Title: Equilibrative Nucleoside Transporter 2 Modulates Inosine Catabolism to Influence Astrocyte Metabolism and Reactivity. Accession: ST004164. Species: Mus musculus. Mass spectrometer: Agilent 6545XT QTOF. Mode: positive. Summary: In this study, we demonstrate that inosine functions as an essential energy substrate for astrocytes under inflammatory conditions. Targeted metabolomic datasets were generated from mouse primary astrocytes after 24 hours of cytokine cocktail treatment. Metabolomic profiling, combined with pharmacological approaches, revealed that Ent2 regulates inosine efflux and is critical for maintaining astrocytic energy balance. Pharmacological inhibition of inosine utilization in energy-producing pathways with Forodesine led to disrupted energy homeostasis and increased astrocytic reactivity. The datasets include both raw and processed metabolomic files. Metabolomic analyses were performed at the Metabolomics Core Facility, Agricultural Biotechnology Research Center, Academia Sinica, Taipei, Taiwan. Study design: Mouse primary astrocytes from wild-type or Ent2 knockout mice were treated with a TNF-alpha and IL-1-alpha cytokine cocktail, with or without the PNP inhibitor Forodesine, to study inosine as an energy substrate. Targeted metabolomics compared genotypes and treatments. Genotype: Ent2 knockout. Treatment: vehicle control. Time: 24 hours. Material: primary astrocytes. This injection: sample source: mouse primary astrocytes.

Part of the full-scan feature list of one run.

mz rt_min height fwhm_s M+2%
670.040 3.01 4.3e2 3 -
545.026 3.01 4.2e2 4 -
686.012 3.01 3.4e2 3 -
297.160 3.01 3.2e2 2 -
795.056 3.02 5.9e2 8 -
187.108 3.02 3.2e2 2 -
115.076 3.02 3.0e2 3 -
83.911 3.03 1.1e3 23 -
398.030 3.04 1.7e3 8 -
775.072 3.04 1.1e3 5 -
271.158 3.04 9.4e2 11 -
273.014 3.04 7.5e2 9 -
1023.102 3.04 5.7e2 4 -
539.019 3.04 5.7e2 7 -
387.034 3.04 4.2e2 3 -
376.050 3.05 1.5e3 4 -
648.059 3.05 6.6e2 6 -
585.553 3.05 3.5e2 4 -
1018.147 3.05 3.3e2 2 -
898.085 3.05 3.0e2 2 -
751.092 3.05 1.0e3 3 -
876.106 3.05 8.7e2 3 -
96.995 3.05 5.0e2 2 -
628.076 3.05 5.0e2 2 -
85.910 3.05 5.0e2 20 -
108.995 3.05 4.5e2 3 -
1143.161 3.05 4.3e2 2 -
1148.115 3.05 3.8e2 2 -
525.042 3.06 5.1e2 7 -
395.023 3.06 4.4e2 2 -
386.275 3.06 3.9e2 14 -
774.076 3.07 8.7e2 5 -
186.088 3.08 9.3e2 7 -
413.998 3.08 8.8e2 9 -
288.983 3.08 8.4e2 11 -
174.124 3.09 4.0e2 5 -
119.089 3.09 2.8e2 4 -
112.076 3.10 1.4e3 8 -
129.102 3.10 1.0e3 8 -
131.117 3.10 7.9e2 5 -
189.018 3.10 5.0e2 11 -
248.149 3.10 1.6e3 9 -
123.055 3.10 1.5e3 5 -
59.060 3.10 1.3e3 13 -
185.960 3.10 9.7e2 5 -
102.091 3.10 6.9e2 11 -
316.981 3.10 6.6e2 3 -
310.965 3.10 5.3e2 3 -
245.971 3.10 3.0e2 3 -
100.076 3.11 6.3e2 14 -
111.055 3.11 4.4e2 10 -
328.223 3.11 3.2e2 5 -
92.050 3.12 1.6e3 8 -
98.060 3.12 9.7e2 13 -
140.126 3.12 4.3e2 17 -
96.080 3.13 8.9e2 13 -
164.128 3.13 8.1e2 9 -
90.091 3.14 1.2e3 6 -
202.155 3.14 5.9e2 4 -
148.097 3.14 4.9e2 12 -
156.113 3.14 4.1e2 11 -
225.207 3.14 3.6e2 3 -
204.226 3.15 1.0e3 14 -
84.996 3.15 5.5e2 13 -
93.057 3.15 5.4e2 8 -
83.998 3.15 4.2e2 11 -
108.080 3.15 3.9e2 11 -
122.096 3.15 3.7e2 10 -
202.101 3.15 3.7e2 2 -
231.025 3.15 3.3e2 3 -
158.996 3.15 7.9e2 12 -
143.019 3.15 7.4e2 12 -
228.190 3.15 4.7e2 14 -
78.034 3.15 3.7e2 7 -
210.196 3.15 3.5e2 6 -
180.978 3.15 3.0e2 8 -
304.168 3.15 2.9e2 3 -
198.087 3.16 6.3e2 5 -
125.071 3.16 4.6e2 19 -
142.035 3.16 4.0e2 10 -
110.071 3.17 1.1e3 11 -
217.118 3.17 7.4e2 4 -
124.076 3.17 5.9e2 6 -
156.077 3.17 5.1e2 9 -
93.070 3.17 4.7e2 19 -
169.133 3.17 2.8e2 6 -
135.121 3.18 6.1e2 9 -
229.155 3.18 5.5e2 14 -
330.231 3.18 3.9e2 12 -
189.086 3.19 4.4e2 5 -
125.025 3.19 4.3e2 11 -
152.071 3.19 3.5e2 7 -
83.060 3.20 1.2e3 13 -
101.008 3.20 9.2e2 12 -
143.154 3.20 6.4e2 15 -
157.169 3.20 5.5e2 19 -
101.071 3.20 4.9e2 8 -
121.040 3.20 4.1e2 11 -
56.050 3.20 3.7e2 7 -
121.102 3.20 3.7e2 9 -
129.066 3.20 3.6e2 2 -
99.972 3.20 3.6e2 8 -
119.089 3.20 3.3e2 7 -
97.065 3.20 8.8e2 11 -
287.207 3.20 6.3e2 8 -
202.180 3.20 6.3e2 14 -
153.138 3.20 5.5e2 14 -
147.077 3.20 4.8e2 8 -
158.092 3.20 4.6e2 9 -
140.002 3.20 3.6e2 10 -
86.060 3.21 1.7e3 11 -
125.107 3.21 1.4e3 23 -
335.105 3.21 1.2e3 5 -
103.086 3.21 7.2e2 9 -
114.066 3.21 6.4e2 11 -
291.254 3.21 5.9e2 8 -
201.101 3.21 4.0e2 8 -
71.069 3.21 3.3e2 6 -
187.108 3.22 1.6e3 4 -
99.081 3.22 1.1e3 12 -
99.044 3.22 4.0e2 11 -
149.023 3.22 3.3e2 10 -
247.002 3.22 3.0e2 5 -
199.196 3.22 3.0e2 7 -
114.102 3.22 2.6e2 2 -
186.112 3.22 2.3e2 5 -
109.076 3.23 6.4e2 11 -
222.112 3.23 6.0e2 14 -
231.025 3.23 3.4e2 3 -
97.076 3.24 1.6e3 14 -
194.117 3.24 9.7e2 15 -
122.081 3.24 7.9e2 8 -
262.981 3.24 6.2e2 7 -
223.977 3.24 5.3e2 10 -
136.062 3.24 5.0e2 12 -
128.070 3.24 4.3e2 6 -
80.050 3.24 3.4e2 7 -
79.054 3.24 2.9e2 6 -
55.054 3.25 6.0e2 12 -
101.060 3.25 4.3e2 11 -
105.954 3.25 4.0e2 10 -
315.238 3.25 3.3e2 4 -
184.180 3.25 3.2e2 4 -
99.099 3.25 8.6e2 13 -
143.081 3.25 7.7e2 4 -
261.174 3.25 5.7e2 12 -
167.107 3.25 5.3e2 11 -
91.054 3.25 4.8e2 11 -
241.154 3.26 1.4e3 23 -
268.090 3.26 1.1e3 3 -
103.955 3.26 9.7e2 12 -
123.081 3.26 6.8e2 13 -
95.086 3.26 5.1e2 9 -
144.927 3.27 1.6e3 9 -
82.065 3.27 1.4e3 13 -
246.108 3.27 1.2e3 5 -
100.040 3.27 9.3e2 4 -
169.097 3.27 7.4e2 4 -
229.082 3.27 5.9e2 3 -
186.088 3.27 3.9e2 2 -
140.081 3.27 3.8e2 2 -
237.195 3.27 3.3e2 4 -
113.115 3.28 9.6e2 23 -
76.076 3.28 6.9e2 3 -
77.038 3.28 4.3e2 21 -
269.125 3.28 3.4e2 2 -
210.196 3.28 3.4e2 5 -
75.092 3.29 6.8e2 13 -
109.064 3.29 5.1e2 5 -
200.139 3.29 4.9e2 4 -
298.813 3.29 8.6e2 2 -
452.698 3.30 1.7e3 2 -
372.751 3.30 1.0e3 2 -
412.764 3.32 1.7e3 2 -
330.817 3.32 1.6e3 2 -
510.740 3.32 1.5e3 2 -
428.794 3.32 1.3e3 2 -
191.982 3.32 1.2e3 2 -
180.872 3.32 1.0e3 3 -
414.761 3.32 8.7e2 2 -
430.792 3.32 6.0e2 2 -
332.815 3.32 5.1e2 2 -
218.942 3.32 4.5e2 3 -
608.717 3.33 1.6e3 2 -
192.906 3.33 1.5e3 4 -
706.693 3.33 1.2e3 2 -
624.747 3.33 1.0e3 3 -
708.688 3.33 9.4e2 2 -
610.714 3.33 8.9e2 2 -
528.769 3.33 8.6e2 3 -
626.745 3.33 6.0e2 2 -
316.919 3.33 5.9e2 4 -
486.837 3.34 1.6e3 4 -
472.803 3.34 1.5e3 4 -
806.664 3.34 1.4e3 3 -
374.827 3.34 1.4e3 4 -
584.812 3.34 1.3e3 4 -
804.669 3.34 1.2e3 3 -
904.641 3.34 1.0e3 2 -
902.645 3.34 8.8e2 3 -
670.753 3.34 7.9e2 4 -
292.881 3.34 7.2e2 4 -
1002.618 3.34 7.1e2 3 50
586.811 3.34 7.0e2 4 -
488.835 3.34 6.4e2 4 -
722.724 3.34 6.4e2 2 -
1000.624 3.34 5.7e2 2 -
572.776 3.34 5.6e2 4 -
1102.586 3.34 5.5e2 3 -
952.634 3.34 4.7e2 2 -
757.677 3.34 4.6e2 2 -
724.722 3.34 4.1e2 2 -
610.849 3.34 3.8e2 2 -
388.859 3.34 3.7e2 3 -
194.905 3.34 3.5e2 3 -
1100.594 3.34 1.3e3 3 -
768.730 3.34 8.5e2 4 -
1098.599 3.34 7.8e2 3 -
932.666 3.34 6.9e2 3 -
883.677 3.34 5.5e2 3 -
834.690 3.34 5.4e2 3 -
786.700 3.34 4.7e2 2 -
1198.571 3.34 4.1e2 2 -
882.679 3.34 3.6e2 3 -
964.681 3.35 1.0e3 6 -
1160.636 3.35 6.0e2 8 -
931.667 3.35 3.6e2 3 -
1080.628 3.35 3.2e2 2 -
1058.665 3.36 1.6e3 7 -
1062.657 3.36 7.2e2 6 -
866.706 3.36 5.4e2 7 -
981.654 3.36 4.9e2 3 -
911.700 3.36 4.8e2 5 -
814.723 3.36 3.9e2 3 -
1011.673 3.36 3.4e2 4 -
1079.632 3.36 2.8e2 2 -
962.185 3.36 2.7e2 2 -
1156.642 3.37 1.5e3 7 -
912.699 3.37 5.9e2 5 -
1258.611 3.37 3.4e2 4 -
825.777 3.38 6.4e2 21 -
1108.652 3.38 3.6e2 5 -
728.797 3.39 9.5e2 16 -
238.913 3.39 8.7e2 22 -
1256.614 3.39 5.9e2 8 -
1059.665 3.39 5.4e2 5 -
631.823 3.39 3.8e2 18 -
1187.659 3.39 3.6e2 5 -
139.941 3.39 3.2e2 5 -
1254.617 3.39 5.4e2 8 -
434.867 3.39 4.3e2 21 -
1452.567 3.39 3.8e2 7 -
1354.590 3.39 3.2e2 5 -
1138.672 3.40 3.1e2 3 -
826.773 3.41 1.1e3 20 -
336.890 3.42 1.5e3 22 -
237.918 3.42 5.0e2 14 -
433.871 3.42 2.6e2 5 -
140.937 3.43 4.0e2 20 -
1137.673 3.43 2.9e2 5 -
924.749 3.44 1.0e3 22 -
632.819 3.44 3.3e2 10 -
1116.706 3.46 1.4e3 21 107
1120.702 3.46 5.6e2 22 -
1218.679 3.46 3.5e2 17 -
1068.717 3.48 2.7e2 4 -
1167.692 3.49 3.7e2 15 -
1216.681 3.50 8.0e2 20 -
1214.682 3.50 6.7e2 21 -
1314.656 3.52 3.3e2 17 -
1215.682 3.54 4.2e2 19 -
1166.692 3.61 3.5e2 17 -
1412.633 3.64 4.0e2 18 -
1217.681 3.64 3.2e2 16 -
904.779 3.75 1.3e3 5 -
1002.755 3.75 8.6e2 5 -
1100.731 3.75 4.9e2 4 -
513.875 3.75 4.4e2 4 -
808.800 3.76 8.9e2 5 -
906.777 3.76 7.3e2 5 -
710.824 3.77 7.9e2 5 -
1004.754 3.77 5.3e2 4 -
1084.755 3.77 3.4e2 2 -
1200.706 3.77 3.3e2 4 -
416.894 3.79 9.5e2 5 -
692.851 3.79 1.5e3 2 -
596.873 3.79 1.2e3 1 -
498.897 3.79 1.2e3 2 -
694.850 3.79 7.1e2 2 -
220.941 3.80 1.4e3 2 -
160.901 3.80 9.1e2 2 -
548.953 3.81 7.7e2 1 -
956.967 3.82 1.6e3 2 -
1120.972 3.82 6.3e2 4 -
1202.974 3.82 5.6e2 4 -
1022.996 3.83 1.3e3 4 -
1187.001 3.84 6.9e2 4 -
1171.027 3.84 1.0e3 3 -
434.005 3.84 1.0e3 4 -
974.007 3.84 4.5e2 2 -
1253.028 3.84 4.1e2 2 -
892.005 3.84 3.4e2 2 -
1089.024 3.85 1.5e3 3 -
1104.998 3.86 1.1e3 4 -
1112.983 3.86 4.3e2 3 -
1030.981 3.86 4.2e2 3 -
933.006 3.86 3.4e2 2 -
981.993 3.86 3.2e2 2 -
784.975 3.87 1.5e3 2 -
620.969 3.87 1.4e3 2 -
702.972 3.87 1.4e3 2 -
866.977 3.87 1.2e3 2 -
948.980 3.87 1.0e3 3 -
964.954 3.87 8.9e2 2 -
636.944 3.88 1.6e3 3 -
718.946 3.88 1.5e3 2 -
800.949 3.88 1.5e3 2 -
874.964 3.88 1.4e3 2 -
456.965 3.88 1.4e3 3 -
808.936 3.88 1.3e3 2 -
882.951 3.88 1.1e3 3 -
898.925 3.88 9.0e2 2 -
890.938 3.88 8.9e2 2 -
906.911 3.88 7.8e2 2 -
374.962 3.88 5.8e2 2 -
630.955 3.88 3.8e2 2 -
644.930 3.89 1.6e3 3 -
726.933 3.89 1.6e3 2 -
734.920 3.89 1.3e3 2 -
742.907 3.89 1.1e3 2 -
816.922 3.89 9.5e2 2 -
914.898 3.89 8.7e2 2 -
390.936 3.89 8.1e2 3 -
824.909 3.89 7.3e2 2 -
832.896 3.89 6.9e2 2 -
922.885 3.89 5.7e2 2 -
488.912 3.89 1.5e3 4 -
652.917 3.89 1.3e3 3 -
398.922 3.89 1.1e3 3 -
750.894 3.89 1.0e3 2 -
668.892 3.89 9.5e2 3 -
676.879 3.89 8.0e2 2 -
758.880 3.89 7.3e2 2 -
660.904 3.89 7.1e2 3 -
406.909 3.89 6.3e2 4 -
766.868 3.89 6.1e2 2 -
774.855 3.89 6.0e2 3 -
848.869 3.89 4.2e2 2 -
482.924 3.89 4.0e2 2 -
512.931 3.89 3.7e2 2 -
564.926 3.89 3.7e2 2 -
856.858 3.89 3.7e2 2 -
242.961 3.89 3.7e2 4 -
234.917 3.90 1.4e3 4 -
586.889 3.90 1.2e3 3 -
496.898 3.90 9.7e2 4 -
504.885 3.90 9.1e2 3 -
578.901 3.90 8.3e2 3 -
594.875 3.90 7.7e2 3 -
512.872 3.90 7.3e2 3 -
220.941 3.90 7.0e2 4 -
692.852 3.90 6.8e2 3 -
326.905 3.90 6.2e2 4 -
602.862 3.90 6.0e2 3 -
430.927 3.90 5.7e2 2 -
318.917 3.90 5.7e2 3 -
266.922 3.90 5.6e2 4 -
700.839 3.90 4.7e2 2 -
708.826 3.90 4.5e2 3 -
528.904 3.90 4.4e2 3 -
78.956 3.91 1.3e3 6 -
340.880 3.91 1.3e3 5 -
146.926 3.91 1.0e3 6 -
610.849 3.91 6.0e2 3 -
782.841 3.91 4.2e2 2 -
790.828 3.91 4.1e2 2 -
258.935 3.91 3.8e2 4 -
414.896 3.92 7.8e2 4 -
430.870 3.92 7.2e2 4 -
528.846 3.92 5.6e2 5 -
626.822 3.92 4.9e2 2 -
446.902 3.92 4.9e2 3 -
422.883 3.92 4.9e2 4 -
84.964 3.92 4.6e2 3 -
470.862 3.92 4.5e2 2 -
520.860 3.92 4.4e2 3 -
544.877 3.92 4.1e2 2 -
236.914 3.92 3.0e2 2 -
724.799 3.92 3.0e2 2 -
560.852 3.92 2.9e2 2 -
364.898 3.92 2.8e2 2 -
332.894 3.93 1.1e3 5 -
348.868 3.93 1.1e3 4 -
151.951 3.93 6.2e2 2 -
462.875 3.93 6.0e2 3 -
282.896 3.93 5.7e2 5 -
486.837 3.93 4.0e2 3 -
642.797 3.93 2.6e2 2 -
422.105 3.94 6.0e2 3 -
544.821 3.94 4.9e2 4 -
